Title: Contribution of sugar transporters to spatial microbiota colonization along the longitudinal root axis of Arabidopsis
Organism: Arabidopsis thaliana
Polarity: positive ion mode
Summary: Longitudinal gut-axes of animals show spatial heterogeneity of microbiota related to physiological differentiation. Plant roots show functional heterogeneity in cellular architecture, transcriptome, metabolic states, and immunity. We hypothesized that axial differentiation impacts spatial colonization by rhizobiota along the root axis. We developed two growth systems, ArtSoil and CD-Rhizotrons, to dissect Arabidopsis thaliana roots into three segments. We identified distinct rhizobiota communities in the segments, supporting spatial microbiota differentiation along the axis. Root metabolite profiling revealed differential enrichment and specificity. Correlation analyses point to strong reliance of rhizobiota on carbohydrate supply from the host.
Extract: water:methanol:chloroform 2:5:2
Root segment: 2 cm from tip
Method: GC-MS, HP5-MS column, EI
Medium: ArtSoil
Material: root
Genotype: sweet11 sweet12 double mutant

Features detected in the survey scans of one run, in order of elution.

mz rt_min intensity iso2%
84.0 20.10 2.3e3 -
82.1 20.10 2.2e3 -
170.0 20.10 1.6e3 -
328.0 20.10 1.4e3 -
129.0 20.11 7.3e3 -
83.0 20.11 5.3e3 -
97.1 20.11 4.5e3 -
159.0 20.11 3.8e3 -
132.0 20.11 3.7e3 -
85.1 20.11 3.1e3 -
109.1 20.11 2.7e3 -
205.0 20.11 2.7e3 -
157.0 20.11 2.6e3 -
172.0 20.11 2.6e3 -
113.0 20.11 2.6e3 -
215.1 20.11 2.4e3 -
169.0 20.11 2.3e3 -
173.0 20.11 2.3e3 -
171.0 20.11 2.2e3 -
228.1 20.11 1.9e3 -
117.0 20.11 6.6e3 -
111.1 20.11 6.2e3 -
112.1 20.11 3.2e3 -
156.0 20.11 2.9e3 -
297.2 20.11 2.3e3 -
367.3 20.11 2.1e3 -
154.0 20.11 1.6e3 -
204.1 20.11 9.4e3 -
217.1 20.11 6.0e3 -
185.1 20.11 5.3e3 13
361.1 20.11 2.4e3 -
99.1 20.11 2.3e3 -
218.0 20.11 2.1e3 -
469.4 20.11 1.9e3 -
386.3 20.11 1.8e3 -
206.0 20.11 1.7e3 -
296.1 20.11 2.0e3 -
130.0 20.11 1.5e3 -
221.1 20.33 1.2e4 18
295.1 20.33 6.4e3 -
369.1 20.33 4.1e3 29
296.1 20.33 2.3e3 -
355.0 20.34 2.5e3 -
221.0 20.45 3.0e3 -
315.0 20.46 1.6e3 -
179.0 20.53 2.1e3 -
373.0 20.53 1.6e3 -
451.1 20.54 3.4e3 25
218.0 20.54 2.1e3 -
156.0 20.54 1.8e3 -
389.0 20.54 1.6e3 -
70.1 20.57 9.9e3 -
113.1 20.57 5.4e3 -
112.1 20.58 1.1e4 -
71.1 20.58 9.3e3 -
83.1 20.58 6.3e3 -
84.1 20.58 4.1e3 -
143.1 20.58 3.5e3 -
97.0 20.58 3.5e3 -
203.1 20.58 2.7e3 -
297.1 20.58 2.6e3 -
166.0 20.58 2.5e3 -
158.1 20.58 2.4e3 -
125.0 20.58 2.1e3 -
138.0 20.58 1.8e3 -
315.1 20.58 1.7e3 -
268.0 20.58 1.7e3 -
67.0 20.58 1.7e3 -
111.1 20.58 1.7e3 -
81.0 20.58 1.5e3 -
98.0 20.58 4.2e3 -
139.1 20.58 2.6e3 -
85.0 20.58 1.9e3 -
121.1 20.58 1.8e3 -
82.0 20.58 1.6e3 -
72.0 20.58 1.5e3 -
95.0 20.58 1.5e3 -
202.0 20.58 1.4e3 -
117.0 20.58 5.6e3 -
217.1 20.58 3.3e3 -
204.0 20.58 2.9e3 -
157.0 20.58 1.6e3 -
87.0 20.58 1.5e3 -
271.0 20.58 1.4e3 -
361.2 20.58 7.7e3 15
116.0 20.58 1.8e3 -
161.0 20.58 1.6e3 -
217.1 20.66 6.5e3 -
361.1 20.67 7.8e3 19
206.1 20.67 1.5e3 -
204.1 20.67 1.0e4 -
205.1 20.67 2.7e3 -
129.0 20.67 2.3e3 -
218.0 20.67 2.0e3 -
169.0 20.67 1.5e3 -
271.1 20.67 1.4e3 -
88.9 20.67 1.4e3 -
361.1 20.72 2.1e3 -
425.3 20.72 1.4e3 -
131.0 20.74 9.0e3 -
